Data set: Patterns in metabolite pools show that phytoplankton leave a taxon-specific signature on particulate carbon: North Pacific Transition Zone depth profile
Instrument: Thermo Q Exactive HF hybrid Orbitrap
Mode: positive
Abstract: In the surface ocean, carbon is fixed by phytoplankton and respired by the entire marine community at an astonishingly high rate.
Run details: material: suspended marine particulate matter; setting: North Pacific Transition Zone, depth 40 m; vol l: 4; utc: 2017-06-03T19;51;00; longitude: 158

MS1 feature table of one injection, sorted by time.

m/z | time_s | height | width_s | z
181.014 | 15 | 7.6e4 | 45 | -
339.921 | 15 | 6.4e4 | 15 | -
336.148 | 15 | 6.0e4 | 13 | -
271.144 | 15 | 5.2e4 | 16 | -
358.201 | 15 | 4.2e4 | 7 | -
213.094 | 16 | 1.2e5 | 21 | -
130.065 | 16 | 1.1e5 | 34 | -
449.265 | 16 | 8.9e4 | 18 | -
394.189 | 16 | 6.7e4 | 19 | -
451.280 | 16 | 3.9e4 | 23 | -
398.994 | 17 | 2.6e5 | 19 | -
122.097 | 17 | 9.1e4 | 60 | -
136.076 | 17 | 7.5e4 | 38 | -
359.966 | 17 | 7.0e4 | 11 | -
288.207 | 17 | 6.6e4 | 22 | -
120.081 | 17 | 4.9e4 | 38 | -
327.337 | 18 | 6.6e4 | 28 | -
194.997 | 18 | 5.7e4 | 41 | -
136.112 | 18 | 5.0e4 | 82 | -
272.150 | 18 | 4.2e4 | 84 | -
384.403 | 18 | 4.1e4 | 10 | -
221.129 | 18 | 3.9e4 | 69 | -
108.081 | 20 | 2.5e5 | 32 | -
207.018 | 20 | 1.8e5 | 40 | -
179.093 | 20 | 5.5e4 | 83 | -
195.124 | 20 | 5.4e4 | 29 | -
166.144 | 20 | 5.1e4 | 55 | -
373.995 | 20 | 4.9e4 | 46 | -
536.165 | 20 | 4.2e4 | 79 | -
193.002 | 21 | 1.4e5 | 39 | -
229.118 | 28 | 4.0e4 | 78 | -
150.091 | 29 | 4.2e4 | 85 | -
149.117 | 32 | 1.4e5 | 79 | -
208.154 | 34 | 4.3e4 | 78 | -
199.049 | 36 | 6.2e4 | 127 | -
211.144 | 36 | 4.2e4 | 88 | -
105.045 | 37 | 5.1e4 | 87 | -
213.094 | 39 | 1.3e5 | 17 | -
180.159 | 39 | 5.7e4 | 79 | -
467.147 | 39 | 5.3e4 | 72 | -
191.128 | 42 | 8.0e4 | 123 | -
250.051 | 43 | 2.4e5 | 129 | -
285.030 | 44 | 4.2e4 | 66 | -
340.122 | 52 | 4.1e4 | 19 | -
182.093 | 53 | 4.5e4 | 81 | -
178.123 | 56 | 2.5e5 | 248 | -
357.098 | 56 | 1.8e5 | 81 | -
190.050 | 56 | 4.0e4 | 72 | -
222.149 | 57 | 4.6e4 | 70 | -
216.085 | 57 | 4.5e4 | 28 | -
100.051 | 57 | 4.0e4 | 54 | -
315.043 | 58 | 4.5e4 | 79 | -
149.060 | 58 | 4.1e4 | 70 | -
272.970 | 59 | 8.4e4 | 92 | -
133.105 | 59 | 4.2e4 | 84 | -
243.207 | 61 | 5.7e4 | 88 | -
370.234 | 63 | 5.5e4 | 67 | -
91.030 | 66 | 5.9e4 | 131 | -
261.160 | 69 | 4.1e4 | 72 | -
313.996 | 69 | 5.9e4 | 96 | -
456.156 | 69 | 4.0e4 | 27 | -
137.082 | 72 | 4.8e4 | 84 | -
240.143 | 73 | 4.8e4 | 85 | -
194.093 | 73 | 3.9e4 | 69 | -
339.621 | 74 | 1.3e5 | 67 | -
157.170 | 74 | 9.0e4 | 197 | -
447.160 | 74 | 5.3e4 | 33 | -
461.139 | 74 | 5.1e4 | 56 | -
551.210 | 74 | 4.3e4 | 40 | -
446.168 | 75 | 1.0e5 | 62 | -
199.181 | 77 | 5.4e4 | 112 | -
312.910 | 77 | 4.7e4 | 71 | -
340.122 | 77 | 4.6e4 | 18 | -
179.118 | 78 | 5.1e4 | 92 | -
147.113 | 78 | 4.4e4 | 87 | -
336.326 | 78 | 4.1e4 | 76 | -
208.108 | 78 | 4.1e4 | 78 | -
152.071 | 78 | 4.0e4 | 40 | -
550.709 | 79 | 1.2e5 | 32 | -
246.134 | 79 | 4.1e4 | 90 | -
89.116 | 79 | 1.6e5 | 324 | -
445.667 | 79 | 6.0e4 | 29 | -
274.151 | 80 | 5.6e4 | 82 | -
331.202 | 80 | 4.8e4 | 53 | -
166.109 | 81 | 4.3e4 | 80 | -
323.175 | 81 | 4.1e4 | 20 | -
172.181 | 83 | 7.5e4 | 242 | -
405.200 | 83 | 5.6e4 | 116 | -
656.253 | 84 | 2.5e5 | 40 | 1
236.073 | 84 | 9.8e4 | 129 | -
278.211 | 84 | 6.1e4 | 116 | -
425.178 | 84 | 5.7e4 | 51 | -
280.264 | 89 | 8.3e4 | 104 | -
414.989 | 89 | 4.5e4 | 54 | -
313.143 | 89 | 3.9e4 | 62 | -
373.093 | 90 | 5.8e4 | 49 | -
219.124 | 90 | 4.3e4 | 86 | -
210.113 | 90 | 4.3e4 | 86 | -
213.094 | 90 | 1.4e5 | 10 | -
628.195 | 91 | 1.4e5 | 5 | -
554.176 | 91 | 1.3e5 | 5 | -
702.214 | 91 | 8.6e4 | 5 | -
555.177 | 91 | 7.9e4 | 4 | -
283.283 | 91 | 5.9e4 | 91 | -
704.213 | 91 | 5.3e4 | 4 | -
147.931 | 91 | 4.5e4 | 66 | -
204.124 | 91 | 4.2e4 | 80 | -
256.166 | 91 | 4.0e4 | 75 | -
210.124 | 91 | 4.0e4 | 24 | -
435.410 | 92 | 1.9e5 | 5 | -
436.417 | 92 | 1.3e5 | 5 | -
480.157 | 92 | 1.1e5 | 5 | 1
371.101 | 92 | 5.7e4 | 4 | -
436.342 | 92 | 5.4e4 | 5 | -
445.274 | 92 | 4.9e4 | 46 | -
131.162 | 92 | 4.3e4 | 91 | -
389.112 | 93 | 1.1e5 | 5 | -
330.173 | 93 | 1.1e5 | 4 | -
223.064 | 93 | 7.2e4 | 7 | -
297.082 | 93 | 6.5e4 | 4 | -
149.071 | 93 | 5.4e4 | 80 | -
132.965 | 93 | 4.6e4 | 85 | -
406.138 | 93 | 4.5e4 | 4 | -
372.275 | 94 | 1.2e5 | 7 | -
383.295 | 94 | 1.1e5 | 8 | -
370.295 | 94 | 5.9e4 | 15 | -
355.264 | 94 | 5.8e4 | 4 | -
388.269 | 94 | 5.4e4 | 4 | -
163.087 | 94 | 4.8e4 | 86 | -
302.141 | 95 | 1.2e5 | 7 | -
327.217 | 95 | 9.8e4 | 7 | -
289.180 | 96 | 1.5e5 | 7 | -
291.195 | 96 | 1.4e5 | 7 | -
96.058 | 96 | 4.3e4 | 60 | -
373.275 | 97 | 1.6e5 | 10 | -
269.211 | 97 | 1.6e5 | 5 | -
297.206 | 97 | 9.6e4 | 5 | -
422.290 | 97 | 6.7e4 | 7 | -
337.237 | 97 | 6.4e4 | 10 | -
336.254 | 97 | 6.0e4 | 4 | -
456.885 | 97 | 4.9e4 | 49 | -
458.883 | 97 | 4.4e4 | 57 | -
376.248 | 98 | 3.1e5 | 5 | 1
357.280 | 98 | 2.3e5 | 6 | 1
385.311 | 98 | 2.2e5 | 7 | 1
273.185 | 98 | 2.1e5 | 6 | -
349.201 | 98 | 2.0e5 | 19 | -
313.178 | 98 | 1.8e5 | 16 | -
367.284 | 98 | 1.7e5 | 6 | -
297.185 | 98 | 1.6e5 | 9 | -
399.290 | 98 | 1.5e5 | 8 | -
392.243 | 98 | 1.5e5 | 6 | -
415.285 | 98 | 1.4e5 | 7 | -
251.200 | 98 | 1.2e5 | 6 | -
275.201 | 98 | 1.2e5 | 15 | -
316.321 | 98 | 1.2e5 | 11 | -
355.188 | 98 | 1.1e5 | 5 | -
314.269 | 98 | 1.1e5 | 5 | -
354.233 | 98 | 9.7e4 | 5 | -
161.096 | 98 | 9.4e4 | 17 | -
350.233 | 98 | 8.6e4 | 8 | -
344.243 | 98 | 8.6e4 | 7 | -
330.264 | 98 | 7.9e4 | 8 | -
432.238 | 98 | 7.8e4 | 5 | -
584.287 | 98 | 7.7e4 | 12 | -
443.317 | 98 | 6.6e4 | 9 | -
169.101 | 98 | 6.3e4 | 9 | -
271.169 | 98 | 6.2e4 | 7 | -
362.236 | 98 | 5.9e4 | 5 | -
215.143 | 98 | 5.2e4 | 5 | -
566.276 | 98 | 5.0e4 | 4 | -
259.169 | 98 | 4.8e4 | 7 | -
277.199 | 98 | 4.5e4 | 69 | -
155.107 | 98 | 4.4e4 | 7 | -
214.127 | 98 | 4.3e4 | 91 | -
328.248 | 98 | 4.1e4 | 5 | -
263.164 | 99 | 2.2e5 | 5 | -
366.228 | 99 | 1.8e5 | 9 | -
117.070 | 99 | 1.4e5 | 13 | -
304.232 | 99 | 1.3e5 | 12 | -
324.217 | 99 | 1.2e5 | 6 | -
389.269 | 99 | 1.1e5 | 11 | -
320.227 | 99 | 1.0e5 | 8 | -
129.070 | 99 | 8.8e4 | 12 | -
245.154 | 99 | 8.2e4 | 7 | -
149.096 | 99 | 8.1e4 | 21 | -
408.238 | 99 | 7.2e4 | 10 | -
267.159 | 99 | 7.2e4 | 5 | -
404.207 | 99 | 7.1e4 | 5 | -
427.322 | 99 | 6.7e4 | 8 | -
387.179 | 99 | 6.5e4 | 9 | -
348.217 | 99 | 6.4e4 | 5 | -
336.222 | 99 | 6.0e4 | 5 | -
431.280 | 99 | 5.9e4 | 8 | -
415.211 | 99 | 5.8e4 | 5 | -
203.107 | 99 | 5.3e4 | 4 | -
436.270 | 99 | 5.3e4 | 5 | -
297.160 | 99 | 5.0e4 | 72 | -
382.259 | 99 | 4.9e4 | 6 | -
179.107 | 99 | 4.8e4 | 19 | -
121.065 | 99 | 4.7e4 | 5 | -
93.070 | 99 | 4.3e4 | 11 | -
311.185 | 99 | 4.3e4 | 5 | -
338.196 | 99 | 4.1e4 | 5 | -
91.055 | 100 | 2.7e5 | 20 | -
384.311 | 100 | 2.6e5 | 6 | -
303.232 | 100 | 2.4e5 | 8 | -
219.138 | 100 | 2.2e5 | 7 | -
417.301 | 100 | 1.9e5 | 10 | 1
105.070 | 100 | 1.5e5 | 13 | -
357.204 | 100 | 1.4e5 | 8 | -
249.149 | 100 | 1.4e5 | 6 | -
568.292 | 100 | 1.0e5 | 7 | -
329.175 | 100 | 8.7e4 | 12 | -
400.307 | 100 | 8.5e4 | 6 | -
201.127 | 100 | 7.5e4 | 8 | -
145.101 | 100 | 7.5e4 | 14 | -
187.112 | 100 | 7.4e4 | 10 | -
115.055 | 100 | 7.0e4 | 11 | -
143.085 | 100 | 7.0e4 | 12 | -
326.232 | 100 | 6.8e4 | 11 | -
157.101 | 100 | 6.3e4 | 8 | -
354.264 | 100 | 6.3e4 | 5 | -
265.104 | 100 | 6.1e4 | 5 | -
233.154 | 100 | 6.0e4 | 9 | -
345.170 | 100 | 5.6e4 | 17 | -
159.117 | 100 | 5.4e4 | 13 | -
128.062 | 100 | 5.2e4 | 7 | -
141.070 | 100 | 5.2e4 | 8 | -
259.148 | 100 | 5.2e4 | 4 | -
218.129 | 100 | 4.0e4 | 16 | -
384.238 | 100 | 3.1e5 | 12 | 1
410.254 | 100 | 2.5e5 | 13 | 1
205.122 | 100 | 2.0e5 | 9 | -
119.086 | 100 | 1.1e5 | 14 | -
131.086 | 100 | 1.1e5 | 14 | -
438.285 | 100 | 9.1e4 | 10 | -
334.238 | 100 | 9.0e4 | 9 | -
281.190 | 100 | 8.5e4 | 7 | -
84.058 | 100 | 8.1e4 | 147 | -
133.101 | 100 | 7.7e4 | 16 | -
109.065 | 100 | 7.1e4 | 46 | -
309.206 | 100 | 5.9e4 | 6 | -
371.183 | 100 | 5.6e4 | 7 | -
163.075 | 101 | 1.6e5 | 8 | -
428.263 | 101 | 9.4e4 | 16 | -
249.185 | 101 | 7.6e4 | 19 | -
358.259 | 102 | 2.5e5 | 7 | 1
239.128 | 102 | 1.0e5 | 8 | -
313.201 | 102 | 7.6e4 | 6 | -
305.175 | 102 | 6.3e4 | 8 | -
424.233 | 102 | 6.3e4 | 13 | -
293.247 | 102 | 5.6e4 | 4 | -
330.227 | 102 | 5.3e4 | 5 | -
368.243 | 103 | 3.5e5 | 10 | 1
412.270 | 103 | 3.2e5 | 13 | 1
288.290 | 103 | 3.0e5 | 13 | 1
277.180 | 103 | 2.2e5 | 13 | -
295.190 | 103 | 2.1e5 | 7 | -
426.249 | 103 | 1.6e5 | 14 | 1
347.185 | 103 | 1.5e5 | 15 | -
340.212 | 103 | 1.5e5 | 6 | -
382.222 | 103 | 1.5e5 | 12 | -
374.254 | 103 | 1.1e5 | 6 | -
338.238 | 103 | 1.1e5 | 15 | -
228.196 | 103 | 1.0e5 | 116 | -
373.199 | 103 | 1.0e5 | 11 | -
217.122 | 103 | 9.9e4 | 10 | -
307.191 | 103 | 9.0e4 | 6 | -
107.050 | 103 | 8.0e4 | 20 | -
235.133 | 103 | 6.4e4 | 8 | -
151.112 | 103 | 6.2e4 | 27 | -
272.186 | 103 | 6.1e4 | 19 | -
158.154 | 103 | 5.7e4 | 121 | -
207.159 | 103 | 4.9e4 | 4 | -
386.254 | 103 | 4.7e4 | 14 | -
454.280 | 103 | 4.7e4 | 11 | -
401.306 | 104 | 3.2e5 | 13 | 1
217.107 | 104 | 1.9e5 | 5 | -
277.144 | 104 | 1.6e5 | 5 | -
365.196 | 104 | 9.8e4 | 8 | -
234.134 | 104 | 8.9e4 | 5 | -
400.232 | 104 | 8.6e4 | 24 | -
113.060 | 104 | 7.4e4 | 12 | -
312.181 | 104 | 7.3e4 | 5 | -
342.228 | 104 | 6.6e4 | 15 | -
356.207 | 104 | 6.5e4 | 10 | -
416.228 | 104 | 6.4e4 | 16 | -
101.060 | 104 | 6.3e4 | 123 | -
255.159 | 104 | 6.2e4 | 5 | -
316.212 | 104 | 5.8e4 | 8 | -
325.237 | 105 | 2.5e5 | 7 | -
149.060 | 105 | 1.9e5 | 5 | -
419.316 | 105 | 1.6e5 | 13 | -
356.280 | 105 | 1.5e5 | 10 | -
295.154 | 105 | 1.3e5 | 6 | -
398.217 | 105 | 1.0e5 | 15 | -
435.312 | 105 | 8.6e4 | 8 | -
211.097 | 105 | 8.6e4 | 5 | -
396.240 | 105 | 7.8e4 | 6 | -
95.050 | 105 | 7.7e4 | 19 | -
429.337 | 105 | 7.5e4 | 5 | -
307.227 | 105 | 7.3e4 | 15 | -
123.081 | 105 | 7.1e4 | 25 | -
363.180 | 105 | 6.1e4 | 20 | -
105.034 | 105 | 5.8e4 | 7 | -
445.332 | 105 | 5.7e4 | 6 | -
426.285 | 105 | 4.6e4 | 4 | -
456.885 | 105 | 4.4e4 | 8 | -
298.201 | 105 | 4.3e4 | 7 | -
180.159 | 106 | 3.6e5 | 5 | -
251.185 | 106 | 1.7e5 | 5 | -
107.071 | 106 | 1.3e5 | 4 | -
220.133 | 106 | 9.4e4 | 6 | -
153.091 | 106 | 7.6e4 | 13 | -
265.144 | 106 | 7.5e4 | 15 | -
442.244 | 106 | 7.3e4 | 17 | -
121.101 | 106 | 5.3e4 | 14 | -
389.194 | 106 | 4.6e4 | 14 | -
274.274 | 106 | 4.0e4 | 8 | -
197.117 | 107 | 1.8e5 | 7 | -
211.133 | 107 | 6.4e4 | 6 | -
186.149 | 107 | 4.6e4 | 8 | -
198.185 | 109 | 2.6e5 | 7 | -
223.133 | 109 | 7.9e4 | 8 | -
169.122 | 109 | 5.7e4 | 19 | -
298.165 | 109 | 4.9e4 | 5 | -
163.112 | 109 | 4.8e4 | 12 | -
208.154 | 109 | 4.4e4 | 5 | -
123.117 | 109 | 4.2e4 | 14 | -
330.191 | 109 | 4.0e4 | 14 | -
183.102 | 110 | 1.5e5 | 6 | -
297.180 | 110 | 1.2e5 | 5 | -
520.333 | 110 | 7.8e4 | 6 | -
194.154 | 110 | 7.8e4 | 7 | -
246.170 | 110 | 6.9e4 | 9 | -
71.061 | 110 | 4.2e4 | 29 | -
172.133 | 110 | 2.7e5 | 9 | -
109.102 | 110 | 1.3e5 | 29 | -
279.159 | 110 | 8.7e4 | 21 | -
331.165 | 110 | 8.3e4 | 5 | -
247.133 | 110 | 7.4e4 | 16 | -
218.139 | 110 | 6.9e4 | 6 | -
358.223 | 110 | 5.6e4 | 13 | -
182.093 | 110 | 4.3e4 | 8 | -
346.222 | 110 | 4.0e4 | 5 | -
260.150 | 110 | 3.9e4 | 11 | -
375.290 | 111 | 3.7e5 | 8 | 1
99.092 | 111 | 3.0e5 | 5 | -
403.322 | 111 | 1.3e5 | 7 | -
267.159 | 111 | 6.1e4 | 10 | -
591.333 | 111 | 5.5e4 | 7 | -
244.154 | 111 | 4.3e4 | 8 | -
330.228 | 111 | 4.0e4 | 4 | -
105.045 | 111 | 4.0e4 | 31 | -
184.170 | 112 | 2.7e5 | 7 | -
476.307 | 112 | 1.4e5 | 6 | -
380.246 | 112 | 7.8e4 | 6 | -
191.107 | 112 | 7.6e4 | 15 | -
150.091 | 112 | 4.5e4 | 19 | -
344.207 | 112 | 4.4e4 | 20 | -
432.280 | 113 | 2.7e5 | 7 | 1
193.144 | 113 | 1.6e5 | 7 | -
370.259 | 113 | 9.6e4 | 7 | -
210.170 | 113 | 8.8e4 | 5 | -
330.239 | 113 | 8.0e4 | 8 | -
313.155 | 113 | 7.6e4 | 9 | -
209.117 | 113 | 6.9e4 | 10 | -
284.149 | 113 | 5.6e4 | 14 | -
314.196 | 113 | 5.0e4 | 8 | -
162.091 | 113 | 4.2e4 | 9 | -
117.091 | 113 | 3.9e4 | 5 | -
241.118 | 114 | 2.6e5 | 5 | -
190.032 | 115 | 2.6e5 | 5 | -
207.059 | 115 | 1.5e5 | 5 | -
158.118 | 115 | 5.6e4 | 32 | -
181.086 | 115 | 4.2e4 | 14 | -
227.128 | 116 | 4.5e4 | 5 | -
297.206 | 116 | 4.4e4 | 5 | -
191.031 | 117 | 9.5e4 | 5 | -
518.297 | 117 | 6.8e4 | 9 | -
196.133 | 117 | 5.7e4 | 20 | -
116.071 | 117 | 4.9e4 | 19 | -
212.165 | 117 | 4.7e4 | 5 | -
128.954 | 117 | 4.7e4 | 26 | -
490.259 | 117 | 3.9e4 | 5 | -
283.165 | 118 | 1.4e5 | 9 | -
327.201 | 118 | 1.1e5 | 5 | -
321.206 | 118 | 6.9e4 | 7 | -
523.252 | 118 | 6.5e4 | 7 | -
483.259 | 118 | 6.2e4 | 9 | -
262.144 | 118 | 5.6e4 | 24 | -
261.160 | 118 | 4.2e4 | 20 | -
562.323 | 119 | 4.2e4 | 10 | -
236.910 | 119 | 4.0e4 | 15 | -
302.139 | 119 | 3.9e4 | 19 | -
137.060 | 120 | 6.3e4 | 6 | -
169.086 | 120 | 5.5e4 | 10 | -
149.931 | 120 | 4.6e4 | 15 | -
397.912 | 120 | 1.5e5 | 16 | -
